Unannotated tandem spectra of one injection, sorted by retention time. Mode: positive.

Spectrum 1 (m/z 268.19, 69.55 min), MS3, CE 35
strong (>30%): 212.062
weak (<5%): 252.139

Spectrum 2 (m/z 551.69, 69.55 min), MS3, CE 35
strong (>30%): 239.252 313.233
medium (5-30%): 211.089 248.890 297.307

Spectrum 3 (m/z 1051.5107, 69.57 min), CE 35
strong (>30%): 512.567 831.268 888.297 895.300 896.012 1025.618
medium (5-30%): 439.350 704.186 762.414 779.610 804.267 867.909 868.824 958.363 1015.071
weak (<5%): 1008.800

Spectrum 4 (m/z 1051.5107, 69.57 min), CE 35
strong (>30%): 735.508 887.513
medium (5-30%): 491.317 562.375 570.253 788.319 806.548
weak (<5%): 717.337 847.543 859.353

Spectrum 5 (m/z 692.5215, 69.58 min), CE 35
strong (>30%): 551.463
weak (<5%): 674.095

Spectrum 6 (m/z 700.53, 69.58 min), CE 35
strong (>30%): 337.335 364.316
medium (5-30%): 682.533

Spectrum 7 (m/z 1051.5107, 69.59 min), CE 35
strong (>30%): 735.454 736.521
medium (5-30%): 491.330 492.382 571.170 789.207 807.288 887.682 888.643 1035.327
weak (<5%): 343.075

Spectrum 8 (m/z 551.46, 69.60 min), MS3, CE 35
strong (>30%): 238.894 249.352 323.347
medium (5-30%): 545.498

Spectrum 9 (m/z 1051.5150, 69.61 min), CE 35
strong (>30%): 562.228 731.251 739.150 779.240 875.195 879.135 993.578 1028.809
medium (5-30%): 441.216 497.704 843.605 886.227 888.508 899.838 905.352 937.197 979.103 979.933 1007.806 1010.844 1024.844 1029.919

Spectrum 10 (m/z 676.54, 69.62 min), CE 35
strong (>30%): 495.383 581.899 639.988 641.655 651.513 657.712 658.603 659.404
medium (5-30%): 365.752 404.969 447.143 497.390 517.090 605.216 607.313 612.308 632.579 665.429

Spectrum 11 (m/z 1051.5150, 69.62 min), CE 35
strong (>30%): 492.500 735.684 789.467 806.365 807.417 887.370 888.239 888.937 1036.701
medium (5-30%): 303.253 326.064 471.255 473.363 491.319 542.255 562.465 570.421 571.469 623.346 736.475 809.248 817.492 870.577

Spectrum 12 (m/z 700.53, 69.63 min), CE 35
strong (>30%): 364.325
medium (5-30%): 266.282 337.348 569.768 682.437
weak (<5%): 622.402

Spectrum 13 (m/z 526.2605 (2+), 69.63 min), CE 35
strong (>30%): 735.324 886.197
medium (5-30%): 166.013 317.115 471.194 490.304 491.331 507.765 508.954 570.197 584.281 762.374 809.443 868.351 887.303
weak (<5%): 265.601 562.419 717.654

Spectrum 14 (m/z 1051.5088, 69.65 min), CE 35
strong (>30%): 735.467 736.387 807.516 888.169
medium (5-30%): 444.778 491.418 543.532 562.086 570.130 571.573 642.242 662.716 769.299 806.353 817.065 829.332 1035.497 1044.079
weak (<5%): 545.145 624.640 789.780

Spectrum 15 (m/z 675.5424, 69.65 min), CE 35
strong (>30%): 393.295 529.845 535.503 590.660 599.333 658.340
medium (5-30%): 238.186 271.170 291.094 313.024 365.769 385.454 398.360 401.343 404.200 409.478 450.311 472.265 487.573 491.478 523.807 527.341 545.697 547.804 551.426 565.078 611.352 614.102 641.003 642.644 657.539 659.714 667.282

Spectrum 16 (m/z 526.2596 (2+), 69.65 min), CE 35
strong (>30%): 735.423 886.283
medium (5-30%): 166.077 317.159 469.245 508.145 562.375 570.270 740.475 806.430 887.498
weak (<5%): 341.370 343.275 453.570

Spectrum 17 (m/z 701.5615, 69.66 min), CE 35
strong (>30%): 364.355 366.247 560.339 603.703 606.309 684.291 693.731
medium (5-30%): 200.771 336.944 446.542 458.049 462.140 522.080 561.570 666.141 678.112

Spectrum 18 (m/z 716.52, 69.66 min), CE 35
strong (>30%): 575.565
medium (5-30%): 508.516 558.251 695.116 699.318
weak (<5%): 656.409 698.478

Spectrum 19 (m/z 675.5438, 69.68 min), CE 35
strong (>30%): 657.497
medium (5-30%): 323.096 350.934 399.368 411.091 507.523 524.249 546.577 548.361 549.994 562.284 581.755 595.348 609.867 612.055 617.627 630.747 637.197 639.722 643.054
weak (<5%): 351.672 408.985 523.354

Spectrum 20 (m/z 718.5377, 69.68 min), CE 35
strong (>30%): 577.528 578.610
weak (<5%): 681.716

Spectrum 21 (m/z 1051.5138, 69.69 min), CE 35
strong (>30%): 735.197 736.398 888.530
medium (5-30%): 471.500 491.158 492.377 570.373 571.393 624.067 639.043 641.517 644.774 718.422 788.472 806.088 807.114 817.719 887.729 992.829 1035.672
weak (<5%): 889.322

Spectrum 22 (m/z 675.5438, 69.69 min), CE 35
strong (>30%): 517.082 545.203 637.965 656.270 657.840 658.582
medium (5-30%): 364.928 420.501 493.017 514.528 520.739 528.393 529.393 578.313 582.433 588.648 609.429 614.036 622.674 626.841 630.126 633.075 641.592 643.163 644.177 645.241 666.883
weak (<5%): 393.331 563.082

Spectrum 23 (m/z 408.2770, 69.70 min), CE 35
strong (>30%): 321.153 341.416 355.178 390.298 391.271 399.329
medium (5-30%): 173.139 183.060 237.269 239.293 240.914 243.100 251.157 261.328 263.222 293.157 295.976 297.335 313.250 320.317 324.849 327.103 337.240 343.150 347.064 348.258 349.909 352.366 359.245 366.842 372.324 377.274 387.923
weak (<5%): 161.195 269.215 301.354

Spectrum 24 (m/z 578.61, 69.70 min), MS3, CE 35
strong (>30%): 247.227 265.328 266.144 322.311
medium (5-30%): 180.182 202.184 205.335 238.810 240.311 248.448 262.272 286.392 303.334 314.513 321.268 327.610 504.040 504.926

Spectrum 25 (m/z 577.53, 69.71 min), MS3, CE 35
strong (>30%): 247.019 265.317
medium (5-30%): 205.083 219.400 239.154 313.170
weak (<5%): 266.491

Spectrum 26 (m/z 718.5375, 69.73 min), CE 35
strong (>30%): 577.663
medium (5-30%): 576.669

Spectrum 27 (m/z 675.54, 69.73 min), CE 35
strong (>30%): 376.173 657.372
medium (5-30%): 266.304 314.247 326.212 399.025 411.912 557.395 577.225 587.787 613.340 626.769 629.841 637.078 644.877 653.803

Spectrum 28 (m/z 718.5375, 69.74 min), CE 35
strong (>30%): 577.512 578.645

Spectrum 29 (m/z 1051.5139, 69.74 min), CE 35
strong (>30%): 570.465 735.493 736.521 806.416 887.457 888.452
medium (5-30%): 425.362 471.528 491.391 492.234 542.316 571.326 638.243 642.449 699.901 734.845 780.592 788.512 789.620 807.779 813.709 836.188 860.759 905.391 906.691 938.663 1026.855 1034.965 1035.956
weak (<5%): 595.792 639.502 641.021 810.491 870.455

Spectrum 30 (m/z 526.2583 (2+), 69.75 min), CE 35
strong (>30%): 735.472 886.162
medium (5-30%): 166.049 316.952 326.353 394.859 395.803 430.521 483.447 491.380 500.651 507.443 508.276 562.329 570.812 636.228 740.438 887.056 887.789
weak (<5%): 399.405 484.838 858.990

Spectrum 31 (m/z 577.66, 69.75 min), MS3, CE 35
strong (>30%): 238.993 265.278
medium (5-30%): 176.637 221.130 239.653 247.386 294.236 314.257 321.456 503.764

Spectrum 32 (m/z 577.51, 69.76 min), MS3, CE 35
strong (>30%): 163.991 238.950 265.147
medium (5-30%): 321.274 359.121

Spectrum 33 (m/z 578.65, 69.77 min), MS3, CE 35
strong (>30%): 163.907 265.303 314.663
medium (5-30%): 238.359 239.148 312.620 504.774

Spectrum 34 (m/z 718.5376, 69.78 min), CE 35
strong (>30%): 577.576
medium (5-30%): 576.954

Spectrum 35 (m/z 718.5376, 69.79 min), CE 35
strong (>30%): 577.563 578.572

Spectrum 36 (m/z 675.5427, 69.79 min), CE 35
strong (>30%): 629.740 657.535
medium (5-30%): 237.105 249.938 291.135 384.051 394.180 395.993 414.989 424.046 437.335 486.469 527.790 539.559 569.238 570.518 656.814 666.638
weak (<5%): 585.169

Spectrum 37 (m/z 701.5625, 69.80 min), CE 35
strong (>30%): 321.360 365.227 570.190 683.424 692.373
medium (5-30%): 184.861 237.096 266.315 338.205 413.487 459.206 613.736 637.319 684.338

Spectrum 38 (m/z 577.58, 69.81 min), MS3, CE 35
strong (>30%): 220.777 249.268 265.286 321.286
medium (5-30%): 217.343 238.813 247.261 285.332 297.389 313.314 337.436 475.383 485.556 503.801 537.241

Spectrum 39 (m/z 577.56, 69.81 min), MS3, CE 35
strong (>30%): 221.119 247.198 265.503 314.844
medium (5-30%): 163.020 187.529 190.868 203.464 237.082 239.307 266.551 285.255 383.549 503.735

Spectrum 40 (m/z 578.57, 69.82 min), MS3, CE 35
strong (>30%): 240.263 247.417 248.221 265.219 266.296 304.337 474.790
medium (5-30%): 239.138 308.060 504.918 519.041

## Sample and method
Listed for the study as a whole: food metagenome, blank sample
Instrument: LTQ-FT (Thermo Fisher Scientific)
This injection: food: Cheeses (processed); organism: food metagenome
Project: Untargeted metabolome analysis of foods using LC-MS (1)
